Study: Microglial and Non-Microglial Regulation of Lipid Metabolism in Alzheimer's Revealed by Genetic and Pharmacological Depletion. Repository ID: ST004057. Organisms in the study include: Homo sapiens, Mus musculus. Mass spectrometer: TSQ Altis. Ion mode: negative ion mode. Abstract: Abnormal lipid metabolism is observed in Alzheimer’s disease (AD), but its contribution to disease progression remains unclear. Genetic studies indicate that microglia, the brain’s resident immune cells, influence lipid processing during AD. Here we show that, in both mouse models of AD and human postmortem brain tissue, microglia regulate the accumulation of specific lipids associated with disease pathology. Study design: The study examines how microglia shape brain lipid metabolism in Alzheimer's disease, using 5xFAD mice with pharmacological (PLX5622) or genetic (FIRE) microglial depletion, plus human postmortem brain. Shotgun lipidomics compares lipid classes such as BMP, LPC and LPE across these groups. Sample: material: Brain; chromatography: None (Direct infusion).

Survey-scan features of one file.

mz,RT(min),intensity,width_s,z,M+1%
664.5,0.28,5.0e4,3,-,-
925.6,0.28,5.0e4,12,-,-
860.0,0.28,4.9e4,15,-,-
939.7,0.28,4.9e4,14,-,-
995.6,0.28,3.7e4,6,-,-
988.7,0.28,3.7e4,6,-,-
986.9,0.28,3.5e4,12,-,-
903.9,0.28,3.2e4,5,-,-
867.5,0.29,6.7e4,18,-,-
614.9,0.29,6.4e4,25,-,-
894.3,0.29,6.2e4,5,-,-
934.5,0.29,6.1e4,8,-,-
621.7,0.29,5.6e4,3,-,-
615.4,0.29,5.6e4,10,-,-
641.9,0.29,5.6e4,22,-,-
735.7,0.29,5.2e4,5,-,-
927.5,0.29,4.9e4,17,-,-
996.3,0.29,3.7e4,11,-,-
741.5,0.31,9.3e4,17,-,-
632.3,0.31,7.8e4,14,-,-
703.4,0.31,7.8e4,13,-,-
682.9,0.31,6.7e4,10,-,-
617.9,0.31,6.0e4,10,-,-
902.5,0.31,6.0e4,22,-,-
639.2,0.31,5.7e4,13,-,-
619.7,0.31,5.5e4,10,-,-
695.6,0.31,5.3e4,10,-,-
964.9,0.31,5.2e4,4,-,-
654.0,0.31,5.1e4,15,-,-
606.9,0.31,4.9e4,26,-,-
640.5,0.31,4.7e4,10,-,-
875.0,0.31,4.5e4,3,-,-
945.4,0.31,4.2e4,8,-,-
951.8,0.31,3.1e4,5,-,-
814.1,0.32,9.3e4,9,-,-
732.7,0.32,9.0e4,14,1,57
630.4,0.32,8.2e4,20,-,-
650.0,0.32,6.4e4,16,-,-
683.3,0.32,6.3e4,19,-,-
604.4,0.32,6.2e4,6,-,-
690.3,0.32,5.9e4,15,-,-
706.3,0.32,5.8e4,26,-,-
610.1,0.32,5.2e4,19,-,-
893.5,0.32,5.1e4,32,-,-
941.5,0.32,5.0e4,10,-,-
667.4,0.32,4.9e4,10,-,-
912.5,0.32,4.6e4,16,-,-
930.8,0.32,4.5e4,11,-,-
897.0,0.32,4.4e4,10,-,-
634.5,0.32,4.2e4,3,-,-
964.4,0.32,4.0e4,14,-,-
814.5,0.33,1.3e5,26,-,-
839.8,0.33,1.2e5,9,-,-
714.5,0.33,7.5e4,35,-,-
681.3,0.33,5.9e4,21,-,-
641.3,0.33,5.1e4,6,-,-
669.8,0.33,4.5e4,18,-,-
967.6,0.33,4.0e4,10,-,-
966.7,0.33,3.8e4,4,-,-
923.9,0.33,3.3e4,5,-,-
721.0,0.35,6.8e4,17,-,-
877.1,0.35,6.0e4,8,-,-
673.9,0.35,6.0e4,7,-,-
734.3,0.35,5.2e4,12,-,-
697.3,0.35,5.2e4,14,-,-
973.4,0.35,4.8e4,8,-,-
908.4,0.35,4.7e4,14,-,-
938.1,0.35,4.1e4,10,-,-
828.5,0.36,7.6e4,20,1,73
645.0,0.36,6.6e4,12,-,-
604.1,0.36,5.7e4,10,-,-
735.4,0.36,5.5e4,3,-,-
801.7,0.36,5.4e4,10,-,-
969.3,0.36,5.0e4,6,-,-
995.9,0.36,4.8e4,10,1,84
977.4,0.36,4.0e4,14,-,-
962.7,0.36,3.6e4,18,-,-
622.2,0.37,7.4e4,8,-,-
801.3,0.37,6.8e4,10,-,-
623.1,0.37,6.6e4,4,-,-
608.2,0.37,6.2e4,26,-,-
660.6,0.37,6.1e4,10,-,-
621.1,0.37,5.7e4,18,-,-
951.3,0.37,5.3e4,18,-,-
953.4,0.37,4.9e4,5,-,-
982.1,0.37,3.7e4,4,-,-
989.2,0.37,3.2e4,8,-,-
900.8,0.37,2.8e4,7,-,-
802.5,0.39,9.0e4,24,-,-
713.0,0.39,6.1e4,15,-,-
672.4,0.39,6.1e4,10,-,-
631.6,0.39,5.7e4,10,-,-
950.3,0.39,4.8e4,8,-,-
914.8,0.39,4.5e4,14,-,-
677.6,0.39,4.4e4,9,-,-
982.6,0.39,4.4e4,7,-,-
649.7,0.39,4.2e4,4,-,-
911.1,0.39,3.8e4,8,-,-
939.4,0.39,3.6e4,16,-,-
999.4,0.39,3.5e4,3,-,-
941.1,0.39,3.5e4,6,-,-
977.8,0.39,3.5e4,7,-,-
623.6,0.40,7.0e4,9,-,-
669.0,0.40,6.1e4,6,-,-
661.1,0.40,5.9e4,7,-,-
715.5,0.40,5.6e4,22,-,-
853.4,0.40,5.4e4,24,-,-
671.4,0.40,5.4e4,22,-,-
656.8,0.40,5.4e4,10,-,-
916.7,0.40,4.9e4,8,-,-
691.8,0.40,4.4e4,16,-,-
948.1,0.40,4.3e4,5,-,-
987.4,0.40,4.3e4,5,-,-
618.4,0.40,4.2e4,5,-,-
948.8,0.40,4.2e4,13,-,-
979.2,0.40,3.9e4,15,-,-
965.4,0.40,3.8e4,11,-,-
734.9,0.41,8.1e4,8,-,-
857.9,0.41,6.4e4,10,-,-
914.5,0.41,6.0e4,19,-,-
606.2,0.41,5.7e4,18,-,-
988.0,0.41,5.1e4,4,-,-
937.4,0.41,4.6e4,7,-,-
634.8,0.41,3.8e4,11,-,-
900.0,0.41,3.8e4,6,-,-
946.0,0.41,3.5e4,8,-,-
931.8,0.41,3.5e4,9,-,-
602.0,0.43,8.0e4,14,-,-
819.2,0.43,7.7e4,16,-,-
812.8,0.43,7.4e4,6,-,-
733.4,0.43,7.2e4,25,-,-
648.0,0.43,6.3e4,10,-,-
612.8,0.43,6.3e4,10,-,-
866.0,0.43,6.0e4,4,-,-
665.3,0.43,5.8e4,23,-,-
628.6,0.43,5.8e4,6,-,-
894.9,0.43,5.6e4,6,1,73
855.0,0.43,5.1e4,16,-,-
929.4,0.43,4.4e4,6,-,-
919.7,0.43,4.0e4,5,-,-
973.8,0.43,2.7e4,6,-,-
658.4,0.44,1.0e5,14,-,-
882.7,0.44,8.9e4,10,-,-
626.9,0.44,6.3e4,23,-,-
651.0,0.44,5.5e4,21,-,-
825.0,0.44,4.9e4,6,-,-
616.0,0.44,4.8e4,41,-,-
680.9,0.44,4.7e4,6,-,-
913.0,0.44,4.5e4,10,-,-
985.2,0.44,4.2e4,10,-,-
918.3,0.44,4.1e4,11,-,-
907.0,0.44,4.1e4,10,-,-
645.4,0.45,7.4e4,10,-,-
620.6,0.45,6.9e4,6,-,-
853.9,0.45,5.7e4,6,-,-
692.6,0.45,5.1e4,7,-,-
963.6,0.45,4.7e4,21,-,-
981.2,0.45,4.5e4,17,-,-
984.7,0.45,4.3e4,21,-,-
760.1,0.47,9.8e4,8,-,-
695.5,0.47,6.7e4,9,-,-
827.7,0.47,5.2e4,26,-,-
627.7,0.47,4.7e4,7,-,-
844.9,0.48,8.3e4,5,-,-
629.5,0.48,7.6e4,10,-,-
737.8,0.48,6.3e4,6,-,-
940.3,0.48,4.9e4,17,-,-
601.7,0.48,4.8e4,6,-,-
915.5,0.48,4.5e4,15,-,-
971.3,0.48,3.3e4,12,-,-
710.9,0.49,7.6e4,6,-,-
876.5,0.49,7.4e4,8,-,-
683.5,0.49,6.5e4,6,-,-
612.1,0.49,5.9e4,10,-,-
621.5,0.49,5.0e4,8,-,-
725.8,0.49,4.7e4,4,-,-
965.8,0.49,4.5e4,6,-,-
967.4,0.49,4.2e4,12,-,-
852.9,0.49,4.0e4,13,-,-
961.6,0.49,3.1e4,18,-,-
974.0,0.49,2.4e4,10,-,-
880.5,0.51,7.2e4,14,-,-
676.5,0.51,7.2e4,7,-,-
798.9,0.51,6.1e4,4,-,-
707.3,0.51,5.2e4,9,-,-
611.6,0.51,4.9e4,22,-,-
617.9,0.51,4.5e4,5,-,-
985.5,0.51,4.5e4,7,-,-
988.5,0.51,4.3e4,16,-,-
957.1,0.51,3.6e4,22,-,-
785.8,0.52,6.7e4,10,-,-
615.4,0.52,4.3e4,6,-,-
605.6,0.52,3.8e4,13,-,-
997.9,0.52,2.9e4,22,-,-
602.6,0.53,7.1e4,29,-,-
655.5,0.53,6.2e4,6,-,-
697.2,0.53,5.7e4,6,-,-
681.3,0.53,5.5e4,19,-,-
952.7,0.53,5.0e4,30,1,72
874.9,0.53,4.7e4,11,-,-
653.4,0.53,4.5e4,17,-,-
971.9,0.53,4.0e4,4,-,-
909.9,0.53,3.4e4,4,-,-
999.6,0.53,2.3e4,6,-,-
672.7,0.55,6.5e4,10,-,-
622.5,0.55,5.5e4,23,-,-
941.8,0.55,5.2e4,14,-,-
890.1,0.55,5.1e4,11,-,-
633.3,0.55,4.5e4,10,-,-
927.2,0.55,4.3e4,14,-,-
982.1,0.55,3.0e4,9,-,-
756.2,0.56,1.0e5,6,-,-
759.0,0.56,8.7e4,14,-,-
705.2,0.56,7.3e4,16,-,-
821.8,0.56,7.2e4,6,-,-
630.1,0.56,6.2e4,21,-,-
957.6,0.56,4.9e4,14,-,-
813.8,0.56,4.7e4,7,-,-
946.4,0.56,4.5e4,30,-,-
931.4,0.56,4.3e4,8,-,-
731.9,0.56,4.2e4,4,-,-
989.5,0.56,4.0e4,18,-,-
975.5,0.56,3.4e4,20,-,-
938.1,0.56,3.2e4,10,-,-
935.6,0.56,2.9e4,7,-,-
815.0,0.57,6.3e4,6,-,-
733.0,0.57,6.1e4,9,-,-
634.2,0.57,5.7e4,24,-,-
644.6,0.57,4.7e4,11,-,-
953.1,0.57,4.5e4,6,1,80
956.2,0.57,4.1e4,21,-,-
983.2,0.57,3.5e4,10,-,-
907.9,0.57,3.4e4,6,-,-
999.3,0.57,3.3e4,14,-,-
871.8,0.59,6.0e4,5,-,-
652.0,0.59,5.7e4,9,-,-
924.1,0.59,4.9e4,10,-,-
861.7,0.59,4.8e4,15,-,-
963.7,0.59,4.3e4,6,-,-
911.1,0.59,3.9e4,8,-,-
761.5,0.60,9.3e4,16,-,-
731.3,0.60,7.9e4,20,-,-
936.5,0.60,6.7e4,9,-,-
640.6,0.60,5.6e4,15,-,-
940.6,0.60,5.0e4,6,-,-
992.1,0.60,3.9e4,10,-,-
955.3,0.60,3.5e4,7,-,-
939.1,0.60,2.4e4,10,-,-
863.7,0.61,1.0e5,10,-,-
782.2,0.61,9.7e4,8,-,-
711.9,0.61,7.7e4,4,-,-
614.1,0.61,6.4e4,17,-,-
660.7,0.61,5.4e4,7,-,-
609.9,0.61,4.9e4,5,-,-
667.5,0.61,4.9e4,14,-,-
958.9,0.61,4.6e4,10,-,-
894.8,0.61,4.4e4,19,-,-
626.6,0.61,4.0e4,12,-,-
898.8,0.61,3.8e4,9,-,-
605.0,0.63,6.1e4,18,-,-
735.6,0.63,5.9e4,6,-,-
939.9,0.63,2.4e4,6,-,-
613.2,0.64,6.8e4,18,-,-
654.8,0.64,6.1e4,7,-,-
621.1,0.64,5.8e4,14,-,-
992.6,0.64,5.3e4,10,-,-
902.2,0.64,5.1e4,14,-,-
664.7,0.64,4.9e4,8,-,-
934.6,0.64,4.2e4,11,-,-
928.2,0.64,4.1e4,17,-,-
912.0,0.64,3.9e4,8,-,-
972.3,0.64,3.0e4,10,-,-
964.4,0.64,2.7e4,10,-,-
824.7,0.65,7.3e4,6,-,-
676.1,0.65,6.6e4,10,-,-
636.0,0.65,5.5e4,12,-,-
946.1,0.65,3.9e4,3,-,-
760.2,0.67,7.9e4,4,-,-
850.9,0.67,6.4e4,21,-,-
874.5,0.67,5.6e4,23,-,-
891.4,0.67,5.5e4,21,-,-
639.8,0.67,5.4e4,7,-,-
633.5,0.67,5.2e4,13,-,-
671.9,0.67,5.2e4,9,-,-
970.3,0.67,3.8e4,18,-,-
625.7,0.67,3.6e4,6,-,-
660.1,0.68,6.7e4,5,-,-
930.8,0.68,6.1e4,9,-,-
657.5,0.68,6.0e4,4,-,-
631.0,0.68,5.8e4,28,-,-
935.7,0.68,4.8e4,5,-,-
671.1,0.68,4.8e4,8,-,-
967.6,0.68,4.5e4,7,-,-
919.2,0.68,4.3e4,17,-,-
757.5,0.69,8.2e4,21,-,-
926.1,0.69,7.5e4,6,-,-
679.9,0.69,5.6e4,6,-,-
697.8,0.69,5.6e4,11,-,-
603.5,0.69,5.5e4,27,-,-
670.1,0.69,5.4e4,21,-,-
830.0,0.69,5.3e4,6,-,-
648.8,0.69,4.8e4,11,-,-
627.6,0.69,4.4e4,6,-,-
941.3,0.69,3.7e4,8,-,-
971.6,0.69,3.5e4,11,-,-
978.7,0.69,3.5e4,10,-,-
657.1,0.71,8.4e4,10,-,-
803.1,0.71,6.6e4,14,-,-
672.4,0.71,6.5e4,3,-,-
903.6,0.71,6.3e4,7,-,-
714.9,0.71,5.9e4,13,-,-
962.8,0.71,4.3e4,8,-,-
982.1,0.71,2.0e4,5,-,-
785.1,0.72,9.9e4,7,-,-
690.4,0.72,5.9e4,24,-,-
714.1,0.72,5.6e4,12,-,-
717.0,0.72,5.5e4,6,-,-
897.4,0.72,5.3e4,6,-,-
968.0,0.72,5.1e4,3,-,-
689.1,0.72,4.9e4,6,-,-
606.5,0.72,4.6e4,4,-,-
953.5,0.72,3.9e4,6,-,-
605.9,0.72,3.8e4,7,-,-
929.0,0.72,3.5e4,13,-,-
955.1,0.72,3.5e4,6,-,-
976.1,0.72,3.3e4,6,-,-
657.9,0.73,7.5e4,18,-,-
673.9,0.73,6.5e4,9,-,-
950.3,0.73,5.5e4,6,-,-
894.1,0.73,3.7e4,6,-,-
973.2,0.73,3.2e4,7,-,-
969.6,0.73,2.8e4,13,-,-
704.3,0.75,8.2e4,9,-,-
805.2,0.75,7.0e4,11,-,-
673.5,0.75,7.0e4,9,-,-
647.4,0.75,6.3e4,10,-,-
633.0,0.75,6.2e4,6,-,-
892.8,0.75,5.6e4,6,-,-
607.9,0.75,5.3e4,18,-,-
996.4,0.75,5.3e4,6,-,-
611.3,0.75,4.7e4,7,-,-
917.9,0.75,4.6e4,10,-,-
910.0,0.75,4.4e4,9,-,-
938.7,0.75,4.1e4,10,1,91
949.5,0.75,3.7e4,14,-,-
915.9,0.75,3.6e4,14,-,-
661.6,0.76,6.1e4,7,-,-
733.9,0.76,5.4e4,9,-,-
927.6,0.76,5.2e4,14,-,-
977.6,0.76,5.1e4,14,-,-
916.7,0.76,4.9e4,8,-,-
948.1,0.76,4.0e4,3,-,-
967.2,0.76,2.6e4,6,-,-
631.3,0.78,6.2e4,10,-,-
659.0,0.78,6.1e4,9,-,-
665.8,0.78,5.6e4,8,-,-
699.1,0.78,5.1e4,10,-,-
867.3,0.78,4.8e4,10,-,-
993.7,0.78,4.2e4,4,-,-
677.8,0.78,4.0e4,6,-,-
707.6,0.78,3.6e4,14,-,-
697.4,0.78,3.4e4,6,-,-
612.2,0.78,3.3e4,5,-,-
903.0,0.78,3.0e4,13,-,-
945.0,0.78,2.4e4,6,-,-
761.0,0.79,1.0e5,5,-,-
827.3,0.79,6.5e4,14,-,-
609.4,0.79,6.0e4,13,-,-
655.2,0.79,5.4e4,13,-,-
981.0,0.79,4.0e4,3,-,-
784.5,0.80,1.4e5,7,-,-
854.3,0.80,6.8e4,5,-,-
847.3,0.80,6.5e4,15,-,-
817.9,0.80,6.3e4,10,-,-
651.4,0.80,5.6e4,8,-,-
867.8,0.80,5.2e4,15,-,-
928.6,0.80,4.8e4,15,-,-
904.8,0.80,4.8e4,6,-,-
914.8,0.80,4.7e4,7,-,-
621.7,0.80,4.7e4,5,-,-
913.7,0.80,4.5e4,18,-,-
635.6,0.80,4.4e4,6,-,-
984.9,0.80,3.1e4,17,-,-
988.6,0.80,2.9e4,14,-,-
721.8,0.82,5.0e4,7,-,-
895.6,0.82,4.4e4,5,-,-
633.8,0.82,3.3e4,6,-,-
705.6,0.83,7.5e4,6,-,-
986.9,0.83,6.9e4,7,-,-
695.0,0.83,5.5e4,10,-,-
609.9,0.83,4.5e4,10,-,-
937.8,0.83,4.4e4,9,-,-
991.9,0.83,4.2e4,6,-,-
947.0,0.83,3.0e4,11,-,-
654.3,0.84,6.0e4,10,-,-
692.5,0.84,5.1e4,9,-,-
664.6,0.84,4.7e4,8,-,-
916.4,0.84,4.6e4,6,1,88
961.9,0.84,4.6e4,18,-,-
672.6,0.86,5.8e4,6,-,-
